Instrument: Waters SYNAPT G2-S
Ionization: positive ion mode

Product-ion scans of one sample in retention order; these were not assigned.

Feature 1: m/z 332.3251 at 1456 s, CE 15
strong (>30%): 240.2645 332.3251
medium (5-30%): 91.0530 241.2679
weak (<5%): 92.0551

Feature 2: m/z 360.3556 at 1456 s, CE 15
strong (>30%): 268.2948 360.3557
medium (5-30%): 91.0529 269.2986
weak (<5%): 58.0639 92.0560 286.3018

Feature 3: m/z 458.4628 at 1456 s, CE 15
strong (>30%): 366.4009 458.4624
medium (5-30%): 212.2345 213.2393 367.4044
weak (<5%): 109.0985 118.0359 199.2208 209.1142 268.2882 276.7824 318.0875 324.9849 326.9541 364.8495 368.0687 368.4051 368.4139 369.4051 388.3951 392.7503 400.3479

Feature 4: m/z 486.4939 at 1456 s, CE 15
strong (>30%): 394.4337 486.4943
medium (5-30%): 212.2344 240.2607 240.2682 395.4391
weak (<5%): 91.0530 198.2194 212.2293 213.2344 217.1218 234.1036 301.8468 321.2524 330.3101 341.2592 394.0839 395.2020 396.4349 410.7254 412.1149 471.3021

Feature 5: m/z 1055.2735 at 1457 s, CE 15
strong (>30%): 221.0795 281.0444 341.0099 355.0636 429.0805 1055.2802
medium (5-30%): 207.0294 222.0801 227.1952 282.0471 283.0381 283.0447 326.9587 356.0643 357.0627 415.0286 416.0313 430.0814 503.0982 774.1475 907.2418 982.2598

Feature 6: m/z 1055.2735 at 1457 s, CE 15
strong (>30%): 207.0302 221.0797 281.0465 341.0115 355.0644 1055.2729
medium (5-30%): 208.0326 223.0770 266.9968 267.9915 282.0455 283.0414 356.0634 357.0568 415.0313 429.0775 430.0784 431.0729 503.0998 504.1014 1003.4327 1029.4382

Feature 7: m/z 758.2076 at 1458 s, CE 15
strong (>30%): 281.0462 282.0468 341.0126
medium (5-30%): 147.0626 207.0296 221.0797 222.0787 266.9947 283.0429 324.9779 326.9589 342.0101 343.0094 355.0628 356.0606 415.0241 415.0322 429.0836 503.0985 504.1003 758.1997 758.2151

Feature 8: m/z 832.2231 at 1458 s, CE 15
strong (>30%): 221.0813 281.0465 355.0628 832.2277
medium (5-30%): 73.0462 147.0647 207.0292 222.0814 266.9930 267.9914 268.9926 282.0473 326.9631 341.0124 342.0133 356.0657 357.0576 357.0687 400.9729 415.0287 429.0724 503.0995

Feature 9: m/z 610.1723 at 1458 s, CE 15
strong (>30%): 221.0790 266.9920 355.0619 356.0588 356.0692
medium (5-30%): 66.9966 73.0453 136.1240 147.0610 207.0271 221.0864 267.9939 281.0454 281.0517 282.0500 326.9580 357.0667 358.0656 400.9832 401.9769 402.9721 415.0298

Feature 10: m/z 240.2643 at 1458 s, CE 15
strong (>30%): 240.2674
medium (5-30%): 113.1046 149.0978 165.0719 193.9797 198.0964 202.0317 209.1700
weak (<5%): 126.1695 138.0893 159.9823 178.0640 199.1776 208.0329 221.1589

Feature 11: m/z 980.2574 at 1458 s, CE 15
strong (>30%): 221.0794 281.0471 341.0110 355.0648 429.0810 980.2488
medium (5-30%): 73.0449 147.0621 222.0805 223.0787 266.9942 267.0008 282.0428 283.0432 295.0953 342.0091 355.0569 356.0652 357.0569 430.0807 430.0884 503.0951

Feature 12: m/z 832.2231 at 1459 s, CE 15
strong (>30%): 221.0799 281.0460 341.0109 355.0637
medium (5-30%): 73.0458 147.0645 207.0287 222.0802 266.9931 282.0451 283.0381 283.0452 326.9589 356.0646 357.0559 357.0647 415.0274 429.0811 503.1008 832.2169
weak (<5%): 208.0320 430.0743

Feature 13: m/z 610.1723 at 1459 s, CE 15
strong (>30%): 221.0808 266.9937 267.9950 281.0452 355.0615 356.0632
medium (5-30%): 73.0447 147.0622 265.0154 266.0149 283.0453 283.2574 284.0461 326.9586 357.0614 400.9740 401.9758 402.9678 415.0325 489.0716 529.8770 610.1705

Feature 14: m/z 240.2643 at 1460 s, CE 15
strong (>30%): 240.2652
medium (5-30%): 55.0525 197.1235
weak (<5%): 98.9747 121.0757 152.0562 224.1359

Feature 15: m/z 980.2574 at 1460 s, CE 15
strong (>30%): 221.0799 281.0473 341.0097 355.0633 356.0625 429.0805 430.0810 503.0985 980.2615
medium (5-30%): 73.0462 147.0634 207.0303 222.0828 267.9962 282.0456 295.0989 324.9849 343.0071 357.0605 431.0861 504.1006 505.0901

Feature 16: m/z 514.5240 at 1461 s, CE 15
strong (>30%): 422.4630 514.5255
medium (5-30%): 240.2655 241.2667 423.4662
weak (<5%): 91.0526 213.2406 226.2470 268.2940 305.0909 314.7358 333.1404 336.2030 347.1433 367.4056 371.3802 377.8926 384.2928 397.7487 424.4688 456.3093 469.8172

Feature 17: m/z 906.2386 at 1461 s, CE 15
strong (>30%): 221.0808 281.0465 341.0093 355.0636 429.0797 906.2460
medium (5-30%): 73.0446 147.0630 207.0287 221.0751 222.0809 266.9936 327.9578 341.0169 342.0100 343.0059 356.0680 357.0625 400.9739 430.0788 431.0780 889.2232

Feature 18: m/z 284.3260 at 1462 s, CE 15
strong (>30%): 284.3245 284.3302
medium (5-30%): 167.0850 170.0916 250.9677 252.9649 266.0084 266.9953 269.1017
weak (<5%): 159.0600 198.0975 213.0370 248.9789 255.0978

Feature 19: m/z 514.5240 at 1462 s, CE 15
strong (>30%): 422.4663 514.5243
medium (5-30%): 240.2626 423.4676
weak (<5%): 91.0528 212.2359 213.2334 231.1105 240.1118 241.2617 241.2673 254.0964 255.0395 255.0960 295.0241 382.7677 423.4771 424.4711 460.4666 467.0979 478.4004 500.3572

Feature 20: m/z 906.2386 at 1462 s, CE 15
strong (>30%): 221.0811 266.9936 281.0463 341.0104 355.0637 429.0821 430.0832 906.2368
medium (5-30%): 73.0451 147.0648 207.0294 208.0260 222.0795 282.0471 342.0073 342.0165 343.0102 356.0644 357.0617 429.0681 431.0746 452.8225

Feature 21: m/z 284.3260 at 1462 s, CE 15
strong (>30%): 284.3256
medium (5-30%): 184.9590 224.9988 250.9668
weak (<5%): 128.0557 186.1051 250.9613 270.9691

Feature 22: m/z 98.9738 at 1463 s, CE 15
strong (>30%): 55.9573 59.9296 77.0543 86.8945 87.0720
medium (5-30%): 57.0029 62.9947 70.9314 88.8964

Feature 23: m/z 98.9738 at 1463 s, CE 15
strong (>30%): 74.6747

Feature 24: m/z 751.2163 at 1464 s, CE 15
strong (>30%): 87.0745 108.9415 119.0935 119.9554 356.0764 385.8795 501.0515 540.5449 552.9802 561.2251 571.9705 594.2574 594.8613 613.0162 619.6163 658.7833 670.3387 698.4538 730.0814 734.2260 735.5279 751.2167

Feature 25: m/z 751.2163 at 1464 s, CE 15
strong (>30%): 114.8897 193.8612 330.9513 337.2980 367.1041 414.9052 567.1749 577.0745 610.3107 703.6590 751.2175
medium (5-30%): 200.8127 374.4586 388.9447 450.8389 532.1578 557.2219 577.0572 586.5252 603.1116 664.9301 710.8920

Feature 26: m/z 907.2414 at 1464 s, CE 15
strong (>30%): 207.0288 221.0798 266.9926 281.0468 341.0105 341.0179 342.0102 343.0090 355.0628 357.0635 429.0798 430.0829 431.0735 907.2406
medium (5-30%): 126.8895 222.0831 223.0866 283.0453 344.0069 356.0601 356.0683 439.5382

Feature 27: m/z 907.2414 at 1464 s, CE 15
strong (>30%): 221.0797 266.9940 281.0448 341.0103 355.0621 356.0634 429.0806
medium (5-30%): 73.0450 147.0616 207.0272 282.0436 295.0931 326.9574 342.0108 357.0538 357.0651 358.0635 415.0307 430.0843 431.0774 907.2302 907.2462

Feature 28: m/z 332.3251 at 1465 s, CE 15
strong (>30%): 240.2648 332.3253
medium (5-30%): 91.0532 241.2680
weak (<5%): 92.0564

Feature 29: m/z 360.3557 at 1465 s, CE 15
strong (>30%): 268.2955 360.3557
medium (5-30%): 91.0529 269.3001
weak (<5%): 92.0562

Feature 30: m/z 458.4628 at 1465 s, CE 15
strong (>30%): 212.2332 366.4019 458.4611
medium (5-30%): 58.0644 91.0525 367.4064 368.4064
weak (<5%): 93.0689 116.9853 121.8972 122.0663 198.2168 201.0034 212.2163 213.2333 213.2387 244.2008 267.2784 301.9190 346.3048 356.9394 451.6508

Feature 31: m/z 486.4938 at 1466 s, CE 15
strong (>30%): 394.4332 486.4937
medium (5-30%): 212.2331 212.2378 240.2631 395.4372 396.4410
weak (<5%): 91.0533 96.9202 180.0590 198.2169 213.2378 241.2714 280.1295 296.2911 305.0829 310.7610 344.0627 369.7406 446.3234 472.9218 476.8374

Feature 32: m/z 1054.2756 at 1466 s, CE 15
strong (>30%): 221.0800 281.0463 341.0107 355.0624
medium (5-30%): 73.0452 147.0643 207.0276 283.0478 295.1008 295.2500 326.9615 342.0076 356.0567 356.0651 357.0552 400.9760 415.0294 429.0788 430.0742 503.0975 1054.2766
weak (<5%): 489.0427

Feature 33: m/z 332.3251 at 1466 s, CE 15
strong (>30%): 240.2639 332.3250
medium (5-30%): 91.0532 241.2680

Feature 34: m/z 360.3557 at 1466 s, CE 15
strong (>30%): 268.2949 360.3564
medium (5-30%): 91.0528 269.2990
weak (<5%): 65.0381 92.0564

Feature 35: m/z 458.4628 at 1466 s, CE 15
strong (>30%): 212.2351 366.4022 458.4628
medium (5-30%): 91.0538 198.2183 199.2221 213.2383 367.4069
weak (<5%): 58.0629 133.0838 213.1819 249.9438 262.1024 286.7453 290.2782 302.9225 315.9880 368.4155 396.0355 396.2108 429.3820 434.3273

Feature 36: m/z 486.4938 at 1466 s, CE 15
strong (>30%): 486.4949
medium (5-30%): 212.2318 240.2656 330.3137 394.4294 395.4341
weak (<5%): 74.0949 91.0506 91.0544 147.0775 165.0624 213.2324 241.2703 267.8266 297.0662 371.0664 379.8078 394.1570 396.2216 396.4396 423.8876 443.1153

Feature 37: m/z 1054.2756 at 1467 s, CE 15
strong (>30%): 221.0800 281.0452 355.0637 429.0808 1054.2732
medium (5-30%): 73.0465 147.0660 148.0630 207.0278 222.0842 282.0432 282.0495 295.0963 341.0108 342.0110 356.0624 357.0623 415.0292 430.0840 431.0745 504.1005 990.6895

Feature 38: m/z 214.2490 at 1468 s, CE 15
strong (>30%): 57.9855 72.0430 115.9868 134.9413 158.0644 173.0891 208.0515 214.2517

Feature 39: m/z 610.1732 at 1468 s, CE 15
strong (>30%): 221.0800 266.9894 266.9979 355.0631
medium (5-30%): 73.0465 207.0297 222.0841 258.9805 267.9904 268.9943 281.0460 282.0459 296.1050 326.9677 340.9889 356.0573 356.0658 357.0627 400.9816 415.0301 569.9275 610.1735

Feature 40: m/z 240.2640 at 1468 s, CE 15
strong (>30%): 240.2616 240.2674
medium (5-30%): 117.0668 124.1099 127.0224 130.0734 141.0673 162.0518 182.1183 208.0467 212.1047 216.9901

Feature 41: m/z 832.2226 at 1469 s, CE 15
strong (>30%): 221.0822 281.0465 355.0635 356.0640 832.2273
medium (5-30%): 73.0453 147.0635 207.0280 222.0804 266.9956 269.0011 282.0452 283.0477 341.0127 342.0099 343.0035 357.0594 369.1096 400.9789 415.0291 429.0824 430.0788

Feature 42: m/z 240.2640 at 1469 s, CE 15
strong (>30%): 240.2643
medium (5-30%): 98.9740 109.0689 160.1021 164.9785 165.0697 226.0784
weak (<5%): 123.0827 133.0364 166.0730 172.0827 178.0346 178.0790 178.1010 181.0826 188.1051

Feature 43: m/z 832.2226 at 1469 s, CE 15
strong (>30%): 221.0800 281.0467 355.0631
medium (5-30%): 147.0628 207.0265 208.0296 266.9932 267.9939 282.0430 282.0495 283.0465 299.0493 324.9821 326.9608 341.0113 343.0096 356.0628 357.0566 415.0287 429.0782 503.1039 832.2199

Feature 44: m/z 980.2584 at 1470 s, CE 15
strong (>30%): 221.0796 281.0464 341.0119 342.0103 355.0634 429.0793 980.2626
medium (5-30%): 147.0621 207.0285 208.0296 266.9931 282.0419 282.0498 326.9609 356.0588 357.0615 415.0283 416.0304 503.0934 503.1039 800.0287 972.4528

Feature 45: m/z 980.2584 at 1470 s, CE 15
strong (>30%): 207.0273 221.0818 281.0458 341.0122 355.0617 429.0799 430.0798 980.2544
medium (5-30%): 73.0460 147.0641 266.9926 282.0438 283.0422 342.0098 356.0623 357.0677 415.0309 417.0287 423.7183 503.0963 504.0973 504.1076

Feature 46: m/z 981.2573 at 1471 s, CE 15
strong (>30%): 221.0804 266.9931 281.0459 341.0113 355.0644 429.0777 981.2673
medium (5-30%): 147.0641 207.0265 282.0476 283.0420 295.0976 342.0101 343.0067 356.0675 357.0595 415.0296 416.0276 430.0758 505.1003 875.1592 981.2485

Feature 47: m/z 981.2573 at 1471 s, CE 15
strong (>30%): 221.0798 281.0442 282.0477 341.0092 355.0596 355.0671 429.0786 430.0834 503.0983 981.2599
medium (5-30%): 147.0630 207.0251 266.9927 326.9583 342.0199 356.0627 400.9825 415.0292 503.0903 504.0966 505.0980 981.2472

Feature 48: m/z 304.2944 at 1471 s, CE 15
strong (>30%): 91.0526 212.2335 304.2944
medium (5-30%): 92.0561 213.2386
weak (<5%): 52.0281 89.0619 108.0207 131.8873 133.0090 133.0964 149.0941 170.8832 176.0373 182.9424 197.8842 217.0594 232.9573 247.1562 268.2932 273.1308 276.9961

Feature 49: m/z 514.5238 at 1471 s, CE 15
strong (>30%): 422.4628 514.5229
medium (5-30%): 240.2653 423.4678
weak (<5%): 52.9608 60.8884 84.0418 91.0535 167.8274 184.8187 216.9772 226.2492 241.2638 241.2739 242.2681 319.3088 338.7070 378.2666 424.4687 426.7742 474.8017

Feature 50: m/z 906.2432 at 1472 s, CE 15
strong (>30%): 221.0807 281.0472 341.0124 342.0104 343.0086 355.0620 356.0653 429.0809 906.2405
medium (5-30%): 147.0629 207.0284 222.0846 266.9948 282.0497 326.9635 327.9574 400.9798 415.0312 430.0786 431.0721 431.0841 847.0299

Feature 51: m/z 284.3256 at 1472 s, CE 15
strong (>30%): 284.3258
medium (5-30%): 122.0352 186.9689 198.9187 204.9848 213.1043
weak (<5%): 55.0535 124.1445 139.1213 146.0916 179.9602 184.0384 200.1114 204.9783 218.9958 231.0627 231.0843

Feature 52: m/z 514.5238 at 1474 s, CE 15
strong (>30%): 422.4644 514.5251
medium (5-30%): 91.0526 240.2643 241.2662 423.4659
weak (<5%): 89.0017 112.8932 134.0950 149.1318 196.9955 241.2748 255.2433 268.2883 268.2973 329.1508 332.1386 359.0989 398.2805 421.4169 424.4689 424.4781

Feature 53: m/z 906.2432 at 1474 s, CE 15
strong (>30%): 221.0805 281.0463 341.0111 355.0629 429.0776 429.0865
medium (5-30%): 73.0459 147.0642 207.0299 266.9940 268.9896 282.0492 326.9618 342.0111 343.0144 356.0637 359.0188 430.0846 431.0808 432.0853 906.2361 906.2531

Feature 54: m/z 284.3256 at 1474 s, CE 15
strong (>30%): 284.3276
medium (5-30%): 197.0403
weak (<5%): 109.1009 142.9603 163.1086 217.1188 224.1983 250.9649 254.1026 257.1027 266.9962

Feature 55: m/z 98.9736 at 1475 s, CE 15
strong (>30%): 50.0483 53.9530 53.9601 56.0249 56.0734 62.9895 66.0967 82.1104 84.0758 95.0932

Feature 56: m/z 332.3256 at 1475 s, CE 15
strong (>30%): 240.2641 332.3256
medium (5-30%): 91.0530 241.2678
weak (<5%): 92.0565

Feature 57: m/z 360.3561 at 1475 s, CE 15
strong (>30%): 268.2950 360.3569
medium (5-30%): 91.0530 269.2986
weak (<5%): 58.0644 270.3004

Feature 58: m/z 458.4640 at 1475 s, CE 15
strong (>30%): 212.2348 366.4023 458.4644
medium (5-30%): 198.2153 367.4062
weak (<5%): 58.0653 73.0451 91.0546 201.1202 210.2687 213.2424 232.1113 253.8562 284.9497 290.2818 351.3911 363.3063 367.1898 368.4051 368.4139 385.1539 413.6748

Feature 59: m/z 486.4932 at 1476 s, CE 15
strong (>30%): 394.4337 486.4938
medium (5-30%): 212.2340 240.2631 321.1346 395.4337 396.4410
weak (<5%): 69.0690 91.0544 198.2227 213.2299 213.2383 247.0352 268.1452 331.3130 346.1084 400.3439 423.3162 427.4685 432.6676 465.5392 467.8297

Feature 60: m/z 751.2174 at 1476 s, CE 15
strong (>30%): 60.0149 83.0489 117.0901 120.0824 227.1989 232.8234 269.1208 269.2397 362.2570 426.0688 468.3636 521.2234 551.2156 555.1605 556.8990 664.7726 739.3827 751.2079 751.2260
medium (5-30%): 400.6611 500.5952 685.7864

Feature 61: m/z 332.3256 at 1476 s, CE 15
strong (>30%): 240.2646 332.3252
medium (5-30%): 91.0530 241.2678
weak (<5%): 92.0566

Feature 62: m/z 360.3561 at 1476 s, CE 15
strong (>30%): 268.2948 360.3562
medium (5-30%): 91.0534 269.2980
weak (<5%): 58.0634 92.0564

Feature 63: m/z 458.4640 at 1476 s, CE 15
strong (>30%): 366.4039 458.4638
medium (5-30%): 212.2351 213.2375 367.4061
weak (<5%): 91.0519 92.0543 145.9233 198.2207 243.1606 245.1311 262.9857 291.2823 321.1502 367.3964 368.4076 407.7244
